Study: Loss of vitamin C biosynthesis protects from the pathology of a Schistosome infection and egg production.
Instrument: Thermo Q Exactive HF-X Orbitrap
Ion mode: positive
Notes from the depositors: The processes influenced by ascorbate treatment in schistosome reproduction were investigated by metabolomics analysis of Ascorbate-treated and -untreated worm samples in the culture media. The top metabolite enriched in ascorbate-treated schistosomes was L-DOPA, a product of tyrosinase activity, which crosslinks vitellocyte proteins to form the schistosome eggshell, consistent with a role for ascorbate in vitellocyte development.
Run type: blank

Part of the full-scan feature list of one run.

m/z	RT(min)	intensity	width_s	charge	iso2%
104.099	7.00	7.0e4	19	-	-
344.227	7.00	4.9e4	21	-	-
320.064	7.00	4.4e4	13	-	-
122.071	7.00	3.4e4	12	-	-
261.087	7.02	4.2e5	5	-	-
104.087	7.06	2.2e5	6	-	-
118.088	7.06	1.0e5	12	-	-
122.107	7.06	6.3e4	5	-	-
158.081	7.06	4.8e4	8	-	-
148.114	7.06	4.5e4	23	-	-
380.867	7.06	3.6e4	9	-	-
252.047	7.08	1.1e5	8	-	-
104.114	7.08	7.3e4	21	-	-
256.089	7.08	4.4e4	8	-	-
132.065	7.10	4.9e5	5	-	-
74.060	7.10	4.7e5	20	-	-
405.198	7.10	2.4e5	8	-	-
188.035	7.10	2.2e5	6	-	-
243.108	7.10	1.5e5	8	-	-
284.133	7.10	9.4e4	9	-	-
289.088	7.10	9.0e4	9	-	-
149.026	7.10	8.7e4	7	-	-
124.039	7.10	8.2e4	7	-	-
204.009	7.10	7.9e4	6	-	-
128.081	7.10	7.5e4	17	-	-
212.101	7.10	7.5e4	17	-	-
236.148	7.10	6.7e4	7	-	-
283.174	7.10	4.7e4	10	-	-
338.883	7.10	4.1e4	16	-	-
193.001	7.10	3.3e4	9	-	-
79.990	7.12	4.9e5	10	-	-
194.102	7.12	4.2e5	6	-	-
213.098	7.12	3.5e5	10	-	-
244.078	7.12	2.9e5	7	-	-
383.115	7.12	1.8e5	6	-	-
458.345	7.12	1.4e5	8	-	-
263.060	7.12	1.4e5	28	-	-
247.139	7.12	1.2e5	7	-	-
174.086	7.12	1.2e5	7	-	-
284.135	7.12	1.1e5	7	-	-
150.112	7.12	9.7e4	8	-	-
246.180	7.12	8.7e4	16	-	-
698.253	7.12	6.7e4	7	1	-
243.134	7.12	6.6e4	5	-	-
209.068	7.12	5.3e4	8	-	-
239.148	7.12	5.2e4	8	-	-
217.104	7.12	4.4e4	16	-	-
141.065	7.12	4.3e4	28	-	-
121.065	7.14	5.4e4	17	-	-
160.096	7.14	3.8e4	12	-	-
261.144	7.15	3.6e5	12	-	-
104.109	7.15	3.1e5	14	1	13
277.061	7.15	1.8e5	5	-	-
104.100	7.15	1.0e5	17	-	-
104.115	7.15	8.0e4	16	-	-
83.046	7.15	3.9e4	37	-	-
239.105	7.17	7.3e5	3	-	-
80.948	7.17	3.6e5	5	-	-
334.160	7.19	4.4e4	7	-	-
107.060	7.21	4.3e4	9	-	-
104.105	7.23	1.6e5	8	-	-
148.096	7.23	9.7e4	32	-	-
234.108	7.23	9.7e4	7	-	-
114.073	7.23	9.0e4	44	-	-
344.181	7.23	8.6e4	12	-	-
227.113	7.23	7.3e4	15	-	-
239.105	7.25	5.5e5	5	-	-
155.081	7.25	7.9e4	26	-	-
269.110	7.25	6.4e4	10	-	-
431.084	7.25	4.7e4	23	-	-
231.083	7.25	4.5e4	22	-	-
247.128	7.29	9.3e5	9	1	-
124.087	7.29	5.3e5	14	-	-
114.066	7.29	2.4e5	19	-	-
295.102	7.29	1.3e5	38	-	-
424.995	7.29	1.1e5	5	-	-
115.050	7.29	8.8e4	7	-	-
178.122	7.29	8.0e4	24	-	-
155.154	7.29	6.5e4	12	-	-
187.107	7.29	6.5e4	10	-	-
202.082	7.29	6.3e4	6	-	-
193.133	7.29	6.2e4	6	-	-
112.075	7.29	5.9e4	26	-	-
139.050	7.29	5.7e4	18	-	-
262.110	7.29	5.4e4	9	-	-
537.392	7.29	4.9e4	18	-	-
118.095	7.29	4.7e4	15	-	-
139.123	7.29	4.4e4	16	-	-
212.037	7.29	4.4e4	22	-	-
112.895	7.31	2.1e5	23	-	-
252.048	7.31	1.9e5	6	-	-
189.073	7.31	1.1e5	34	-	-
87.055	7.31	9.9e4	8	-	-
168.076	7.31	8.6e4	14	-	-
105.074	7.31	8.2e4	21	-	-
202.179	7.31	7.4e4	15	-	-
113.090	7.31	6.0e4	21	-	-
95.085	7.31	5.6e4	11	-	-
202.107	7.31	5.3e4	23	-	-
96.922	7.33	3.5e5	24	-	-
